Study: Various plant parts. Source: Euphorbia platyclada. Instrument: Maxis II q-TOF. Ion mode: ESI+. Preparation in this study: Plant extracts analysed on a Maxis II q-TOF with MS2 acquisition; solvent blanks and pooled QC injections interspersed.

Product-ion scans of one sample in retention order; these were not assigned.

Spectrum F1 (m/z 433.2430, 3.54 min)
big peaks [over 40%] | 119.084, 135.079
mid-size peaks [10 to 40%] | 120.087, 147.063, 281.138, 282.140, 397.271, 397.300, 399.281, 415.208, 415.278, 415.312, 416.213, 417.301

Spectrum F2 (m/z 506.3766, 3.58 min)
big peaks [over 40%] | 471.346, 489.338
mid-size peaks [10 to 40%] | 191.107, 345.240, 435.321, 453.295, 453.337, 470.332, 472.343
small peaks [up to 10%] | 454.333, 487.342, 488.344, 490.314, 490.359

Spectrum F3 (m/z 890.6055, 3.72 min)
big peaks [over 40%] | 375.196, 516.403
mid-size peaks [10 to 40%] | 439.357, 517.404
small peaks [up to 10%] | 109.098, 149.027, 177.161, 203.179, 345.277, 376.195, 399.137, 440.353, 499.375, 516.340

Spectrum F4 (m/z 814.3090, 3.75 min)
big peaks [over 40%] | 149.023, 399.143
mid-size peaks [10 to 40%] | 400.145
small peaks [up to 10%] | 150.026, 185.081, 277.110, 299.092, 375.198, 440.369, 440.444, 516.406

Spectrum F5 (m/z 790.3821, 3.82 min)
big peaks [over 40%] | 297.185, 315.192, 375.204, 392.241
mid-size peaks [10 to 40%] | 149.023, 298.190, 376.205, 393.241, 399.139
small peaks [up to 10%] | 315.236, 316.196, 377.210, 392.311, 400.147

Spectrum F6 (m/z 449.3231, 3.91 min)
big peaks [over 40%] | 313.177, 449.321
mid-size peaks [10 to 40%] | 295.167, 373.199, 395.294, 397.271, 397.307, 413.296, 414.299, 415.284, 415.313, 431.307, 432.311, 433.295

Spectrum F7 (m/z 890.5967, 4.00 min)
big peaks [over 40%] | 375.195, 516.403
mid-size peaks [10 to 40%] | 376.196, 439.354, 499.380, 517.404
small peaks [up to 10%] | 109.101, 133.102, 135.114, 177.161, 189.161, 203.179, 375.251, 440.360

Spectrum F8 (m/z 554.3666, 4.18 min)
big peaks [over 40%] | 107.085, 121.099, 125.095, 131.084, 133.100, 149.094, 159.116, 173.133, 175.148, 179.107, 486.333, 503.334, 519.326, 537.371

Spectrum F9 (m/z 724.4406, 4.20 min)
big peaks [over 40%] | 315.194, 333.204, 350.231, 375.216
mid-size peaks [10 to 40%] | 219.098, 237.186, 297.185, 316.197, 334.203, 357.198, 376.219, 392.242
small peaks [up to 10%] | 351.239, 471.323

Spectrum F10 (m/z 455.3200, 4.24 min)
big peaks [over 40%] | 437.317, 455.315
mid-size peaks [10 to 40%] | 175.146, 419.293, 419.326
small peaks [up to 10%] | 159.113, 219.170, 397.308, 401.303, 436.323, 438.289, 438.319, 438.334, 438.341

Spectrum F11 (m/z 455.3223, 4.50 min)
big peaks [over 40%] | 437.300, 437.332
mid-size peaks [10 to 40%] | 107.085, 125.097, 147.115, 161.134, 165.128, 173.132, 199.151, 205.156, 419.309, 420.337, 438.310, 438.339

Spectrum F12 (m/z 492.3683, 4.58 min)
big peaks [over 40%] | 439.327, 457.327, 475.336
mid-size peaks [10 to 40%] | 381.315, 421.308, 432.352, 439.281, 455.354, 456.342, 458.331, 474.324, 474.362, 476.339, 492.370

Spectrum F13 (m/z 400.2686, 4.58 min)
big peaks [over 40%] | 272.212
mid-size peaks [10 to 40%] | 137.131, 148.087, 229.087, 245.079, 261.110, 271.206, 273.216, 311.125
small peaks [up to 10%] | 147.079, 149.132, 161.135, 246.087, 381.128

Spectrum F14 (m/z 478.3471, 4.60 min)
big peaks [over 40%] | 443.313, 461.289, 461.327
mid-size peaks [10 to 40%] | 397.310, 425.264, 425.309, 442.300, 444.322, 460.313, 460.323, 462.327
small peaks [up to 10%] | 177.125, 397.263, 442.343

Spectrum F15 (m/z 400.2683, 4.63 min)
big peaks [over 40%] | 272.212
mid-size peaks [10 to 40%] | 137.131, 148.087, 271.204, 273.215, 400.272
small peaks [up to 10%] | 109.100, 147.081, 149.130, 189.127, 261.112, 289.214, 306.219, 316.245

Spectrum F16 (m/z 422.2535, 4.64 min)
big peaks [over 40%] | 295.167, 313.178, 345.204
mid-size peaks [10 to 40%] | 314.183, 346.209, 387.288, 405.233, 405.244, 405.259, 405.296
small peaks [up to 10%] | 123.116, 285.186, 296.169, 327.191

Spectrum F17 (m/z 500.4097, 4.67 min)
big peaks [over 40%] | 500.408
mid-size peaks [10 to 40%] | 465.302, 483.307
small peaks [up to 10%] | 249.149, 435.283, 437.299, 443.274, 447.286, 453.300, 466.307, 467.316, 481.303, 482.319, 484.311

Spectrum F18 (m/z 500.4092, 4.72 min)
big peaks [over 40%] | 500.415
mid-size peaks [10 to 40%] | 483.320
small peaks [up to 10%] | 419.310, 437.306, 447.298, 455.329, 465.310, 465.381, 466.306, 467.319, 482.299, 482.339, 484.324, 485.327

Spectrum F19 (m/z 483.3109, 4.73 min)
big peaks [over 40%] | 483.316
mid-size peaks [10 to 40%] | 447.295, 448.310, 449.281, 449.289, 465.305, 466.308, 467.286, 467.322
small peaks [up to 10%] | 133.100, 431.313, 447.355, 449.305, 465.247

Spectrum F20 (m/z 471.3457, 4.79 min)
big peaks [over 40%] | 453.342, 471.352
mid-size peaks [10 to 40%] | 181.125, 435.332, 437.316, 454.349, 455.323
small peaks [up to 10%] | 205.161, 247.172, 399.299, 425.311, 436.338, 452.334, 454.309

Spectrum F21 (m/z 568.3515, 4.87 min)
big peaks [over 40%] | 147.045, 517.349
mid-size peaks [10 to 40%] | 95.085, 107.086, 109.104, 165.060, 165.093, 165.127, 203.107, 229.140, 235.133, 499.317, 518.348, 568.359

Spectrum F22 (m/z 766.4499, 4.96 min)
big peaks [over 40%] | 315.194, 392.241
mid-size peaks [10 to 40%] | 219.100, 297.186, 316.194, 375.216, 393.242
small peaks [up to 10%] | 189.167, 221.117, 298.186, 315.248, 333.207, 357.201, 376.216

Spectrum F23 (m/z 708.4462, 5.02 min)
big peaks [over 40%] | 317.208
mid-size peaks [10 to 40%] | 315.192, 318.216, 392.240
small peaks [up to 10%] | 95.086, 219.100, 220.105, 253.191, 297.184, 299.204, 333.199, 334.238, 375.215, 393.241

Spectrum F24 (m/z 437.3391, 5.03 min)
big peaks [over 40%] | 419.318, 437.337
mid-size peaks [10 to 40%] | 109.100, 147.115, 159.112, 205.155, 217.155, 401.304, 420.319
small peaks [up to 10%] | 161.129, 213.162, 231.175, 402.278, 403.286

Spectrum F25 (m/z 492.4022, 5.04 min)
big peaks [over 40%] | 457.365
mid-size peaks [10 to 40%] | 439.352, 458.368, 475.336, 492.401
small peaks [up to 10%] | 165.126, 201.162, 249.181, 421.310, 421.343, 456.314, 456.352, 473.357, 474.360

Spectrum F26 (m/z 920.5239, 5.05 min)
big peaks [over 40%] | 95.084, 107.086, 117.070, 155.104, 157.097, 159.115, 229.148, 233.158, 241.143, 257.189, 273.180, 392.240, 500.404, 501.408

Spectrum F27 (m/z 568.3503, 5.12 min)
big peaks [over 40%] | 147.043
mid-size peaks [10 to 40%] | 165.054, 203.103, 229.141, 499.301
small peaks [up to 10%] | 109.101, 119.083, 148.045, 157.100, 165.088, 204.108, 221.115, 237.111, 500.309

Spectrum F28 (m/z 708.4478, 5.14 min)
big peaks [over 40%] | 315.193, 317.209, 392.239
mid-size peaks [10 to 40%] | 318.213, 375.212
small peaks [up to 10%] | 123.115, 219.098, 297.182, 299.198, 316.198, 333.204, 334.233, 376.223, 393.243

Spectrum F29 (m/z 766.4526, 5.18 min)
big peaks [over 40%] | 315.194, 392.242
mid-size peaks [10 to 40%] | 219.100, 297.184, 375.215, 393.243
small peaks [up to 10%] | 95.085, 221.116, 298.191, 316.198, 333.207, 357.204, 375.280, 376.218

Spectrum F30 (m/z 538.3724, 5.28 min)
big peaks [over 40%] | 95.084, 107.085, 125.095, 133.100, 139.076, 177.163, 201.161, 219.175, 327.226, 345.242, 453.334, 487.342, 503.328, 521.345

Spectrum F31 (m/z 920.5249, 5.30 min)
big peaks [over 40%] | 107.087, 109.100, 121.100, 133.101, 145.100, 147.115, 173.119, 179.074, 241.144, 267.157, 269.175, 323.128, 349.232, 920.535

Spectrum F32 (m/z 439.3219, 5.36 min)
big peaks [over 40%] | 177.126, 403.296, 421.304, 421.344
mid-size peaks [10 to 40%] | 109.099, 121.098, 147.110, 159.114, 191.182, 381.309, 421.266, 422.293, 422.332, 422.347

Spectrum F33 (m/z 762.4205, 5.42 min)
big peaks [over 40%] | 313.178, 373.199, 390.226
mid-size peaks [10 to 40%] | 295.170, 314.184
small peaks [up to 10%] | 123.116, 161.057, 189.055, 269.150, 271.174, 285.178, 374.195, 390.282, 391.223

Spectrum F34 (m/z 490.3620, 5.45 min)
big peaks [over 40%] | 455.348, 473.323
mid-size peaks [10 to 40%] | 397.307, 437.301, 437.339, 454.335, 456.351, 472.347, 490.356
small peaks [up to 10%] | 379.294, 419.325, 439.355, 471.345, 474.329

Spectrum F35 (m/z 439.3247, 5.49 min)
big peaks [over 40%] | 439.319
mid-size peaks [10 to 40%] | 95.084, 151.147, 161.131, 177.125, 189.161, 191.175, 205.155, 403.281, 403.330, 421.301, 421.340, 422.305, 422.351

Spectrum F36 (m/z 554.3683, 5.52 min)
big peaks [over 40%] | 93.071, 109.099, 119.084, 121.101, 135.081, 135.116, 145.101, 147.117, 175.147, 239.147, 485.331, 501.366, 502.360, 519.331

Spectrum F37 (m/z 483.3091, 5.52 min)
big peaks [over 40%] | 483.309
mid-size peaks [10 to 40%] | 349.107, 447.295, 449.295, 465.298, 466.295, 467.314
small peaks [up to 10%] | 95.086, 135.119, 187.148, 341.229, 350.110, 423.283, 430.300

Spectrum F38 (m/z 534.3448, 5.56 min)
big peaks [over 40%] | 481.329, 499.322, 517.348, 534.339
mid-size peaks [10 to 40%] | 139.074, 159.114, 187.146, 411.283, 435.318, 467.311, 471.309, 500.307, 517.268, 518.315

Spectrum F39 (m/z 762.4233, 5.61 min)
big peaks [over 40%] | 313.178, 373.199
mid-size peaks [10 to 40%] | 374.201, 390.225
small peaks [up to 10%] | 149.132, 177.055, 203.068, 217.084, 269.152, 271.163, 285.186, 295.166, 314.183, 391.225

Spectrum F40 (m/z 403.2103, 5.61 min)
big peaks [over 40%] | 329.172
mid-size peaks [10 to 40%] | 149.134, 330.177
small peaks [up to 10%] | 107.084, 121.101, 123.117, 150.134, 193.051, 233.077, 283.169, 311.162, 385.269, 385.310, 387.291

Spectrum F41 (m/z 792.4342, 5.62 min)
big peaks [over 40%] | 329.172
mid-size peaks [10 to 40%] | 313.177, 373.199, 420.237
small peaks [up to 10%] | 149.129, 285.183, 295.173, 311.161, 328.192, 330.180, 346.199, 347.180, 390.228, 403.213

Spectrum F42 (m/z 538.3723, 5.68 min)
big peaks [over 40%] | 107.084, 109.099, 123.115, 147.117, 154.101, 165.089, 175.146, 177.160, 469.334, 470.344, 487.341, 503.333, 521.339, 538.366

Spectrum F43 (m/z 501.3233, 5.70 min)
big peaks [over 40%] | 467.313, 483.306, 485.324, 501.324
mid-size peaks [10 to 40%] | 439.315, 447.288, 449.304, 465.308, 466.298, 483.351, 484.314
small peaks [up to 10%] | 157.102, 217.164, 431.290

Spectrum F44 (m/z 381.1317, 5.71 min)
big peaks [over 40%] | 349.105
mid-size peaks [10 to 40%] | 313.213, 350.108, 381.130
small peaks [up to 10%] | 109.101, 123.117, 175.149, 189.162, 253.199, 291.099, 319.093, 322.121, 337.142, 345.239

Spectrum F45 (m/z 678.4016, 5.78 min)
big peaks [over 40%] | 331.188
mid-size peaks [10 to 40%] | 137.131, 313.178, 332.190, 348.218
small peaks [up to 10%] | 151.146, 175.112, 181.049, 203.108, 227.141, 245.156, 249.110, 295.167, 349.204

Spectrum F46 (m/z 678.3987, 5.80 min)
big peaks [over 40%] | 331.187
mid-size peaks [10 to 40%] | 137.131, 313.175, 332.190, 348.213
small peaks [up to 10%] | 149.132, 151.145, 181.045, 227.140, 231.099, 249.109, 285.184, 295.167, 349.202

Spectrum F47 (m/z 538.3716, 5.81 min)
big peaks [over 40%] | 109.099, 137.093, 154.097, 159.114, 177.163, 201.158, 331.229, 469.326, 470.340, 503.331, 538.367
mid-size peaks [10 to 40%] | 175.146, 415.281, 451.317

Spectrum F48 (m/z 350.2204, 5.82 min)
big peaks [over 40%] | 331.190, 332.190
mid-size peaks [10 to 40%] | 137.132, 165.052, 232.103, 286.187, 287.197, 296.168, 313.176, 314.181, 315.185, 333.197
small peaks [up to 10%] | 193.050, 250.113

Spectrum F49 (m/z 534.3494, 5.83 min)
big peaks [over 40%] | 499.300, 499.332, 517.314, 534.342
mid-size peaks [10 to 40%] | 135.119, 163.110, 215.144, 453.294, 481.320, 481.339, 483.300, 485.325, 499.393, 500.296

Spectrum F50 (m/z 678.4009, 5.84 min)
big peaks [over 40%] | 331.188
mid-size peaks [10 to 40%] | 137.131, 249.109, 313.177, 332.191, 348.213
small peaks [up to 10%] | 95.085, 149.131, 151.146, 181.047, 231.099, 285.180, 295.164, 349.202

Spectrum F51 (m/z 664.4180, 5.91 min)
big peaks [over 40%] | 317.207
mid-size peaks [10 to 40%] | 299.196, 318.211, 334.237
small peaks [up to 10%] | 109.099, 149.135, 151.074, 193.089, 300.198, 319.228, 331.181, 335.225, 348.212, 629.430

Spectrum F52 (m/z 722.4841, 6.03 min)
big peaks [over 40%] | 319.224
mid-size peaks [10 to 40%] | 320.226, 370.255
small peaks [up to 10%] | 149.129, 271.200, 272.207, 304.206, 305.207, 320.268, 321.203, 357.268, 371.259, 375.281, 391.186

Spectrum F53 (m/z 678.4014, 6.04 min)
big peaks [over 40%] | 331.189
mid-size peaks [10 to 40%] | 313.177, 332.191, 348.215
small peaks [up to 10%] | 137.131, 149.130, 151.147, 181.048, 231.099, 249.110, 285.181, 295.167, 330.203, 349.206

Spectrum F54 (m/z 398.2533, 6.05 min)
big peaks [over 40%] | 149.131, 297.182, 313.214, 329.208
mid-size peaks [10 to 40%] | 123.114, 161.130, 215.105, 245.189, 269.187, 298.185, 330.213, 398.252
small peaks [up to 10%] | 149.022, 314.217

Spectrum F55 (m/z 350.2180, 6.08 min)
big peaks [over 40%] | 331.188, 332.192
mid-size peaks [10 to 40%] | 137.131, 165.052, 296.170, 313.179, 314.181, 315.184, 333.194
small peaks [up to 10%] | 193.055, 232.102, 250.114, 286.188, 314.252

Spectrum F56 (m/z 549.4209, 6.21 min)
big peaks [over 40%] | 455.349, 549.422
mid-size peaks [10 to 40%] | 109.100, 159.118, 161.129, 247.173, 437.327, 456.331, 513.360, 514.361, 515.342, 531.361, 532.371, 533.360

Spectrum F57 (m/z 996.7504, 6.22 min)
big peaks [over 40%] | 455.349, 508.396
mid-size peaks [10 to 40%] | 201.163, 233.189, 439.352, 456.354, 457.361, 491.369, 506.381, 509.399
small peaks [up to 10%] | 177.161, 199.148, 507.376, 511.337

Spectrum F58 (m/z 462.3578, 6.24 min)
big peaks [over 40%] | 427.318, 445.323
mid-size peaks [10 to 40%] | 135.115, 161.133, 381.311, 409.307, 425.337, 426.340, 428.320, 444.320, 444.351
small peaks [up to 10%] | 175.145, 189.161, 443.352

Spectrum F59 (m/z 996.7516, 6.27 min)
big peaks [over 40%] | 455.350, 508.396
mid-size peaks [10 to 40%] | 177.163, 201.161, 233.189, 456.353, 457.363, 491.368, 506.380, 509.401
small peaks [up to 10%] | 165.127, 199.147, 439.356, 507.381

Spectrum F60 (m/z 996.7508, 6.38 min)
big peaks [over 40%] | 455.348, 508.397
mid-size peaks [10 to 40%] | 201.164, 456.352, 457.361, 491.369, 506.379, 509.401
small peaks [up to 10%] | 177.162, 233.187, 421.343, 439.353, 507.387, 511.337

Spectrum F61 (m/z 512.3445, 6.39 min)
big peaks [over 40%] | 512.342
mid-size peaks [10 to 40%] | 479.315
small peaks [up to 10%] | 177.160, 189.158, 201.156, 202.160, 233.192, 458.355, 460.366, 461.382, 477.301, 477.351, 480.305, 495.346

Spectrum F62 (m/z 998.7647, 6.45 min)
big peaks [over 40%] | 508.397
mid-size peaks [10 to 40%] | 201.162, 457.363, 491.372, 509.400, 511.336
small peaks [up to 10%] | 165.126, 177.163, 199.148, 233.190, 439.356, 455.348, 456.351, 510.402

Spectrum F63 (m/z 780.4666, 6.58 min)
big peaks [over 40%] | 347.220
mid-size peaks [10 to 40%] | 297.182, 315.194, 329.176
small peaks [up to 10%] | 161.056, 175.077, 177.169, 187.073, 298.193, 316.196, 328.193, 348.222, 364.249, 434.251

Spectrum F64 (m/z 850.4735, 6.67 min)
big peaks [over 40%] | 329.173
mid-size peaks [10 to 40%] | 330.178, 434.253
small peaks [up to 10%] | 149.130, 283.166, 301.182, 311.164, 328.192, 346.202, 347.191, 347.222, 417.225, 487.339, 504.362

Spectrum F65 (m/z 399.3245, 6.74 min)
big peaks [over 40%] | 149.132, 399.325
mid-size peaks [10 to 40%] | 123.115, 161.131, 163.147, 167.103, 199.072, 245.079, 251.197, 299.159, 381.278
small peaks [up to 10%] | 150.134, 181.119, 201.115

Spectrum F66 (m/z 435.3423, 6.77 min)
big peaks [over 40%] | 109.100, 111.080, 135.115, 147.116, 161.132, 203.178, 217.193, 329.172, 330.178, 383.328, 401.338, 417.325
mid-size peaks [10 to 40%] | 119.085, 175.148

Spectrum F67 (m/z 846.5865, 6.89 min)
big peaks [over 40%] | 299.199, 359.218, 453.331, 471.343
mid-size peaks [10 to 40%] | 300.203, 360.225, 435.321, 454.334, 472.345, 488.371
small peaks [up to 10%] | 111.115, 189.089, 203.107, 469.331

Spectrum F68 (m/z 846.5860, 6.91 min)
big peaks [over 40%] | 359.219, 453.335, 471.344
mid-size peaks [10 to 40%] | 189.087, 299.198, 360.223, 435.318, 454.335, 472.346, 488.371
small peaks [up to 10%] | 203.105, 300.199, 470.329, 489.371

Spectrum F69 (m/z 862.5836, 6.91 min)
big peaks [over 40%] | 359.220, 435.324, 453.332, 469.327
mid-size peaks [10 to 40%] | 299.197, 360.228, 393.279, 411.288, 451.323, 470.333, 487.339, 504.367
small peaks [up to 10%] | 297.180, 454.336

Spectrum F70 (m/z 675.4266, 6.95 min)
big peaks [over 40%] | 299.199, 359.220
mid-size peaks [10 to 40%] | 189.089, 203.105, 360.222
small peaks [up to 10%] | 95.084, 111.114, 201.094, 204.107, 215.101, 229.121, 299.240, 300.199, 317.206

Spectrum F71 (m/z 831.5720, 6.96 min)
big peaks [over 40%] | 299.200, 359.220, 473.357
mid-size peaks [10 to 40%] | 189.092, 360.224, 437.337, 439.350, 455.349, 474.359
small peaks [up to 10%] | 203.105, 233.189, 249.180, 300.195, 457.331

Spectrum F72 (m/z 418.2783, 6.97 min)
big peaks [over 40%] | 111.080, 165.127, 179.141, 299.199, 359.221, 383.323, 401.304
mid-size peaks [10 to 40%] | 95.085, 109.100, 161.133, 203.177, 301.248, 383.284, 384.331

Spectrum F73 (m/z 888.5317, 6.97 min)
big peaks [over 40%] | 93.070, 95.084, 109.102, 119.084, 145.101, 147.118, 229.142, 259.208, 275.196, 333.245, 381.210, 529.377, 530.417, 888.525

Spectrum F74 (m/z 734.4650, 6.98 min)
big peaks [over 40%] | 359.222
mid-size peaks [10 to 40%] | 299.200, 360.224
small peaks [up to 10%] | 189.091, 203.106, 300.203, 376.248

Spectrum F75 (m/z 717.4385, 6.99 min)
big peaks [over 40%] | 299.200, 359.221
mid-size peaks [10 to 40%] | 189.090, 203.106, 300.202, 360.222
small peaks [up to 10%] | 111.117, 190.092, 201.088, 204.107, 215.104, 229.120, 243.135, 271.206

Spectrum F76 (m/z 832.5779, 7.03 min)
big peaks [over 40%] | 359.218
mid-size peaks [10 to 40%] | 189.090, 299.199, 300.203, 360.223, 439.315, 439.352, 455.347, 456.354, 457.327, 473.361, 474.362
small peaks [up to 10%] | 203.103, 438.342

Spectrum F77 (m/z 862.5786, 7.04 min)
big peaks [over 40%] | 359.220
mid-size peaks [10 to 40%] | 299.199, 360.227, 453.332, 469.327, 487.338, 504.362
small peaks [up to 10%] | 189.089, 203.102, 435.320, 451.312, 469.379, 470.320, 488.347

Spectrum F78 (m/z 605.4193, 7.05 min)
big peaks [over 40%] | 247.204, 299.198
mid-size peaks [10 to 40%] | 189.090, 203.106, 359.219
small peaks [up to 10%] | 109.064, 123.079, 137.133, 215.103, 229.123, 229.193, 248.207, 300.202, 360.223

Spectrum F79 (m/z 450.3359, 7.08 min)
big peaks [over 40%] | 450.333
mid-size peaks [10 to 40%] | 295.168, 313.178, 345.205, 415.315, 433.324
small peaks [up to 10%] | 189.165, 191.169, 203.142, 296.169, 397.303, 414.308, 415.281, 432.320

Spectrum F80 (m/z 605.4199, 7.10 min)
big peaks [over 40%] | 247.205, 299.199
mid-size peaks [10 to 40%] | 189.090, 203.105, 248.208, 359.219
small peaks [up to 10%] | 109.063, 111.116, 123.079, 137.131, 215.105, 229.194, 300.203, 360.223

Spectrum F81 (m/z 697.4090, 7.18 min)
big peaks [over 40%] | 247.204
mid-size peaks [10 to 40%] | 248.209, 329.171
small peaks [up to 10%] | 105.033, 123.080, 137.133, 149.134, 159.045, 242.280, 311.165, 329.226, 330.175, 451.205, 697.404

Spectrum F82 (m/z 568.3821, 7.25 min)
big peaks [over 40%] | 109.101, 133.101, 145.103, 147.114, 157.105, 159.113, 163.109, 175.111, 189.125, 207.139, 221.153, 427.285, 499.337, 517.347

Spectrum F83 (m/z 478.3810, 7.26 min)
big peaks [over 40%] | 425.338, 443.315, 443.346, 461.326
mid-size peaks [10 to 40%] | 175.143, 189.165, 233.158, 407.319, 411.280, 426.338, 442.340, 444.319, 444.345, 460.341

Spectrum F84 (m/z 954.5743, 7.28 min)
big peaks [over 40%] | 469.327, 487.340
mid-size peaks [10 to 40%] | 329.174, 470.328, 488.342, 504.365
small peaks [up to 10%] | 135.118, 193.083, 330.179, 383.146, 384.157, 411.281, 451.316, 453.334

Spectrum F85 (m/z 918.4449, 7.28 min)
big peaks [over 40%] | 329.173
mid-size peaks [10 to 40%] | 330.176, 468.232
small peaks [up to 10%] | 105.032, 149.130, 283.168, 285.184, 293.154, 301.175, 311.163, 328.188, 346.199, 451.214, 469.234

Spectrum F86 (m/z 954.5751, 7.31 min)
big peaks [over 40%] | 469.327, 487.339
mid-size peaks [10 to 40%] | 329.172, 453.335, 488.340, 504.370
small peaks [up to 10%] | 193.088, 261.111, 383.146, 384.149, 411.288, 451.322, 468.230, 470.336

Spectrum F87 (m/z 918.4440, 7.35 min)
big peaks [over 40%] | 329.172
mid-size peaks [10 to 40%] | 330.176, 468.234
small peaks [up to 10%] | 105.032, 149.132, 233.080, 283.169, 301.176, 311.165, 328.187, 346.198, 347.183, 451.211, 469.240

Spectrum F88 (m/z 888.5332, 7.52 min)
big peaks [over 40%] | 81.070, 95.086, 119.083, 121.099, 133.101, 147.117, 229.137, 241.138, 259.203, 273.179, 275.201, 333.237, 349.233, 888.533

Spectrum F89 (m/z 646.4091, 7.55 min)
big peaks [over 40%] | 315.193
mid-size peaks [10 to 40%] | 316.194, 332.219
small peaks [up to 10%] | 297.182, 333.204

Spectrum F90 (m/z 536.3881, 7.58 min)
big peaks [over 40%] | 177.091, 265.249, 339.287, 357.299, 483.341, 501.348, 519.214, 519.355
mid-size peaks [10 to 40%] | 149.130, 161.131, 165.089, 243.133, 469.326, 519.296

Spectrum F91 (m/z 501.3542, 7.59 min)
big peaks [over 40%] | 467.312, 483.334, 485.322, 501.355
mid-size peaks [10 to 40%] | 439.321, 449.308, 451.313, 465.295, 466.299, 484.313
small peaks [up to 10%] | 121.100, 249.184, 465.335, 469.322
